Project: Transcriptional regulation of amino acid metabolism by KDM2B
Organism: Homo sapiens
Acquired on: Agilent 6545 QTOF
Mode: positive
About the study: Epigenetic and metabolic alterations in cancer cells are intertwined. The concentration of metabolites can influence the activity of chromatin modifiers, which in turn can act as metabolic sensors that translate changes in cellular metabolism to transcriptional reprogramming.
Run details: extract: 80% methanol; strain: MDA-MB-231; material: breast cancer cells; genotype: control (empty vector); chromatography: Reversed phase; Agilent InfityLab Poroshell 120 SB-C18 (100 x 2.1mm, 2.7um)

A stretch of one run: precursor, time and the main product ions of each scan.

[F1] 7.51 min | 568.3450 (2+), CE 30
| m/z | интенсивность [%] |
| --- | --- |
| 86.097 | 100 |
| 199.181 | 26 |
| 804.478 | 21 |
| 445.785 | 21 |
| 445.286 | 21 |
| 691.374 | 16 |
| 249.114 | 13 |
| 219.135 | 13 |
| 375.890 | 11 |
| 539.216 | 11 |
| 1025.580 | 11 |
| 343.520 | 10 |
| 158.361 | 10 |
| 80.819 | 10 |
| 116.748 | 9 |
| 203.302 | 9 |
| 128.728 | 9 |
| 138.511 | 9 |
| 113.093 | 8 |

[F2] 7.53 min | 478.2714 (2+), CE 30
| m/z | интенсивность [%] |
| --- | --- |
| 120.081 | 100 |
| 492.298 | 66 |
| 129.102 | 54 |
| 707.428 | 52 |
| 176.107 | 51 |
| 221.130 | 29 |
| 620.388 | 24 |
| 808.453 | 19 |
| 708.425 | 19 |
| 84.081 | 16 |
| 231.111 | 16 |
| 175.118 | 13 |
| 216.133 | 13 |
| 404.739 | 13 |
| 493.303 | 11 |
| 478.275 | 11 |
| 71.379 | 11 |
| 354.210 | 9 |
| 85.102 | 8 |
| 161.093 | 8 |
| 214.863 | 8 |
| 899.742 | 7 |

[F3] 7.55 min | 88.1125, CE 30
| m/z | интенсивность [%] |
| --- | --- |
| 70.066 | 100 |
| 72.999 | 8 |
| 72.045 | 4 |
| 56.050 | 4 |
| 69.071 | 3 |
| 68.050 | 2 |

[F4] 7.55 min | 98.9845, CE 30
| m/z | интенсивность [%] |
| --- | --- |
| 98.985 | 100 |
| 71.050 | 2 |
| 55.055 | 1 |
| 83.086 | 1 |
| 58.029 | 1 |
| 81.071 | 1 |
| 70.066 | 1 |

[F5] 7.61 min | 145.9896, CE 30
| m/z | интенсивность [%] |
| --- | --- |
| 102.082 | 100 |
| 100.113 | 62 |
| 118.968 | 50 |

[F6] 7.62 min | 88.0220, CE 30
| m/z | интенсивность [%] |
| --- | --- |
| 70.066 | 100 |
| 72.999 | 9 |
| 69.071 | 6 |
| 56.050 | 5 |
| 68.050 | 2 |

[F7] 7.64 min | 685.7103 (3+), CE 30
| m/z | интенсивность [%] |
| --- | --- |
| 912.491 | 100 |
| 912.000 | 90 |
| 797.953 | 43 |
| 912.993 | 35 |
| 797.469 | 28 |
| 903.491 | 20 |
| 913.516 | 18 |
| 455.188 | 16 |
| 571.821 | 16 |
| 199.181 | 15 |
| 628.856 | 15 |
| 676.398 | 13 |
| 742.456 | 13 |
| 570.850 | 13 |
| 855.972 | 13 |
| 783.473 | 12 |
| 969.032 | 12 |
| 741.938 | 11 |
| 733.934 | 11 |
| 787.964 | 11 |
| 997.242 | 10 |
| 438.162 | 10 |

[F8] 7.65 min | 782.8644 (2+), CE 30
| m/z | интенсивность [%] |
| --- | --- |
| 585.306 | 100 |
| 1170.549 | 89 |
| 813.421 | 89 |
| 985.460 | 80 |
| 1241.615 | 58 |
| 136.076 | 51 |
| 1171.531 | 49 |
| 1142.567 | 44 |
| 1143.557 | 44 |
| 279.096 | 44 |
| 698.393 | 39 |
| 1042.483 | 39 |
| 186.088 | 37 |
| 586.305 | 36 |
| 262.069 | 35 |
| 237.086 | 32 |
| 1242.611 | 32 |
| 296.125 | 31 |
| 870.428 | 28 |
| 814.415 | 26 |
| 1384.639 | 23 |
| 1269.633 | 22 |

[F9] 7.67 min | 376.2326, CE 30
| m/z | интенсивность [%] |
| --- | --- |
| 72.039 | 100 |
| 88.076 | 79 |
| 169.085 | 65 |
| 183.100 | 51 |
| 265.060 | 47 |
| 250.229 | 45 |

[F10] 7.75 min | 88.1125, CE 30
| m/z | интенсивность [%] |
| --- | --- |
| 70.066 | 100 |
| 72.999 | 9 |
| 56.050 | 5 |
| 72.045 | 4 |
| 69.071 | 3 |

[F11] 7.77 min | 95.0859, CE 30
| m/z | интенсивность [%] |
| --- | --- |
| 95.086 | 100 |
| 67.055 | 70 |
| 93.071 | 9 |
| 55.055 | 9 |
| 68.050 | 8 |
| 74.068 | 7 |

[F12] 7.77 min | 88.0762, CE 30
| m/z | интенсивность [%] |
| --- | --- |
| 88.076 | 100 |
| 70.066 | 25 |
| 72.999 | 2 |
| 69.071 | 2 |
| 56.050 | 1 |

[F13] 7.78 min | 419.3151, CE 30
| m/z | интенсивность [%] |
| --- | --- |
| 71.086 | 100 |
| 149.023 | 75 |
| 85.102 | 53 |
| 57.071 | 41 |
| 273.053 | 5 |
| 72.089 | 3 |
| 150.026 | 3 |
| 167.035 | 3 |
| 285.072 | 2 |
| 127.148 | 2 |

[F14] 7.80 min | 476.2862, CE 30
| m/z | интенсивность [%] |
| --- | --- |
| 115.056 | 100 |
| 159.083 | 66 |
| 203.108 | 24 |
| 114.061 | 9 |
| 133.068 | 9 |
| 89.061 | 9 |
| 158.087 | 7 |
| 117.092 | 4 |
| 151.915 | 3 |
| 73.066 | 3 |
| 103.056 | 3 |
| 71.050 | 2 |
| 54.928 | 2 |
| 87.045 | 2 |
| 408.456 | 2 |
| 335.721 | 2 |
| 91.062 | 2 |
| 75.926 | 2 |

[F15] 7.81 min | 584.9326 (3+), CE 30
| m/z | интенсивность [%] |
| --- | --- |
| 233.096 | 100 |
| 166.086 | 94 |
| 188.076 | 54 |
| 261.090 | 41 |
| 376.118 | 36 |
| 723.339 | 32 |
| 246.077 | 31 |
| 544.275 | 31 |
| 258.107 | 27 |
| 244.093 | 27 |
| 1115.512 | 26 |
| 661.789 | 24 |
| 263.106 | 24 |
| 221.092 | 24 |
| 1602.695 | 24 |
| 683.731 | 23 |
| 1214.554 | 22 |
| 717.270 | 22 |
| 175.088 | 21 |
| 311.039 | 21 |
| 201.123 | 21 |
| 808.692 | 21 |

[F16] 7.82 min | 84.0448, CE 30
| m/z | интенсивность [%] |
| --- | --- |
| 84.045 | 100 |
| 56.050 | 19 |
| 55.055 | 12 |
| 71.953 | 2 |

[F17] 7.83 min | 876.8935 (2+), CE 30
| m/z | интенсивность [%] |
| --- | --- |
| 376.119 | 100 |
| 1117.491 | 96 |
| 233.097 | 85 |
| 261.090 | 71 |
| 263.102 | 55 |
| 723.339 | 51 |
| 1002.460 | 45 |
| 687.802 | 44 |
| 1374.627 | 43 |
| 280.129 | 39 |
| 188.073 | 37 |
| 723.837 | 36 |
| 1213.591 | 36 |
| 623.285 | 34 |
| 221.092 | 34 |
| 1244.566 | 33 |
| 1099.502 | 32 |
| 373.133 | 32 |
| 1114.488 | 31 |
| 1346.592 | 29 |
| 201.123 | 29 |
| 985.460 | 29 |

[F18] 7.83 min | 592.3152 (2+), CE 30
| m/z | интенсивность [%] |
| --- | --- |
| 136.063 | 100 |
| 607.343 | 62 |
| 86.097 | 47 |
| 706.391 | 38 |
| 470.272 | 25 |
| 104.054 | 22 |
| 678.404 | 21 |
| 1053.520 | 20 |
| 339.706 | 20 |
| 460.747 | 20 |
| 304.168 | 18 |
| 407.846 | 18 |
| 353.705 | 17 |
| 608.343 | 17 |
| 527.270 | 17 |
| 446.885 | 17 |
| 560.917 | 16 |
| 670.316 | 16 |
| 501.584 | 15 |
| 212.092 | 15 |
| 979.996 | 15 |
| 255.771 | 15 |

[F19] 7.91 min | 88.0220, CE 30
| m/z | интенсивность [%] |
| --- | --- |
| 70.066 | 100 |
| 72.999 | 10 |
| 69.071 | 8 |
| 56.050 | 5 |

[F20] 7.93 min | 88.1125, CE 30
| m/z | интенсивность [%] |
| --- | --- |
| 70.066 | 100 |
| 72.999 | 9 |
| 72.045 | 5 |
| 69.071 | 3 |
| 68.050 | 3 |
| 56.050 | 3 |

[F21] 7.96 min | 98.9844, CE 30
| m/z | интенсивность [%] |
| --- | --- |
| 98.985 | 100 |
| 71.050 | 2 |
| 83.086 | 1 |
| 70.066 | 1 |
| 55.055 | 1 |
| 81.071 | 1 |
| 69.034 | 1 |
| 53.039 | 1 |

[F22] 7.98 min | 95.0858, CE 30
| m/z | интенсивность [%] |
| --- | --- |
| 95.086 | 100 |
| 67.055 | 74 |
| 55.055 | 24 |
| 65.040 | 9 |

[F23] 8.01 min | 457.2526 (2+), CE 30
| m/z | интенсивность [%] |
| --- | --- |
| 86.097 | 100 |
| 70.066 | 65 |
| 185.165 | 54 |
| 213.158 | 35 |
| 148.060 | 29 |
| 171.113 | 18 |
| 356.190 | 17 |
| 242.148 | 16 |
| 249.110 | 14 |
| 70.226 | 13 |
| 130.050 | 12 |
| 243.109 | 12 |
| 199.109 | 11 |
| 346.162 | 10 |
| 102.055 | 9 |
| 72.082 | 8 |
| 568.349 | 8 |
| 328.150 | 7 |
| 84.046 | 7 |
| 87.056 | 7 |
| 339.166 | 7 |
| 326.241 | 7 |

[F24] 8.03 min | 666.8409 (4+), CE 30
| m/z | интенсивность [%] |
| --- | --- |
| 316.116 | 100 |
| 227.067 | 88 |
| 1090.078 | 38 |
| 187.072 | 38 |
| 982.532 | 33 |
| 387.152 | 33 |
| 1016.544 | 31 |
| 1090.566 | 30 |
| 245.077 | 28 |
| 909.496 | 26 |
| 1091.079 | 24 |
| 1033.066 | 23 |
| 1032.562 | 22 |
| 217.082 | 22 |
| 938.529 | 22 |
| 189.087 | 22 |
| 258.110 | 21 |
| 982.036 | 21 |
| 908.509 | 21 |
| 1017.067 | 20 |
| 288.118 | 19 |
| 1017.559 | 19 |

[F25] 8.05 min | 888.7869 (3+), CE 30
| m/z | интенсивность [%] |
| --- | --- |
| 316.116 | 100 |
| 387.153 | 49 |
| 227.067 | 37 |
| 288.119 | 29 |
| 245.077 | 21 |
| 1016.543 | 18 |
| 317.115 | 13 |
| 1090.566 | 13 |
| 967.518 | 12 |
| 1090.054 | 12 |
| 1032.562 | 11 |
| 967.004 | 11 |
| 1017.067 | 9 |
| 1140.117 | 9 |
| 1033.066 | 9 |
| 388.153 | 9 |
| 1139.606 | 9 |
| 1546.872 | 8 |
| 731.432 | 8 |
| 1140.592 | 7 |
| 1091.079 | 7 |
| 502.181 | 7 |

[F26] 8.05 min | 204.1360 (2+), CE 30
| m/z | интенсивность [%] |
| --- | --- |
| 120.081 | 100 |
| 84.081 | 36 |
| 129.102 | 32 |
| 260.196 | 21 |
| 86.097 | 18 |
| 243.170 | 11 |
| 147.113 | 11 |
| 121.085 | 8 |
| 103.055 | 6 |
| 128.951 | 4 |
| 132.102 | 4 |
| 101.107 | 4 |
| 69.071 | 3 |
| 261.201 | 2 |
| 130.106 | 2 |

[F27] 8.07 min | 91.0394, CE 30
| m/z | интенсивность [%] |
| --- | --- |
| 72.082 | 100 |
| 59.031 | 56 |
| 77.041 | 38 |
| 73.046 | 28 |
| 65.040 | 12 |
| 79.050 | 11 |

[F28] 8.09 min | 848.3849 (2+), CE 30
| m/z | интенсивность [%] |
| --- | --- |
| 716.339 | 100 |
| 944.442 | 91 |
| 1301.573 | 84 |
| 1116.486 | 76 |
| 1372.643 | 59 |
| 829.426 | 52 |
| 262.073 | 49 |
| 1302.615 | 44 |
| 1273.587 | 43 |
| 945.459 | 42 |
| 279.100 | 38 |
| 717.343 | 37 |
| 1373.661 | 37 |
| 136.076 | 37 |
| 296.125 | 33 |
| 1001.497 | 31 |
| 1173.511 | 29 |
| 1117.493 | 28 |
| 214.119 | 27 |
| 186.088 | 26 |
| 237.086 | 24 |
| 173.055 | 22 |

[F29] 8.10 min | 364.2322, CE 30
| m/z | интенсивность [%] |
| --- | --- |
| 152.057 | 100 |
| 318.793 | 83 |
| 169.085 | 61 |
| 58.066 | 55 |
| 97.065 | 48 |
| 330.810 | 44 |
| 123.080 | 38 |
| 140.105 | 35 |
| 191.076 | 34 |
| 195.138 | 33 |
| 88.077 | 31 |

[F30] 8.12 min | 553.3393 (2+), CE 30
| m/z | интенсивность [%] |
| --- | --- |
| 156.078 | 100 |
| 129.103 | 55 |
| 86.097 | 42 |
| 110.072 | 28 |
| 255.147 | 15 |
| 173.129 | 14 |
| 84.081 | 13 |
| 465.283 | 11 |
| 625.594 | 11 |
| 537.309 | 11 |
| 267.985 | 11 |
| 313.747 | 10 |
| 317.362 | 10 |
| 321.269 | 10 |
| 94.951 | 9 |
| 87.679 | 9 |
| 238.076 | 9 |
| 109.670 | 9 |
| 180.017 | 9 |
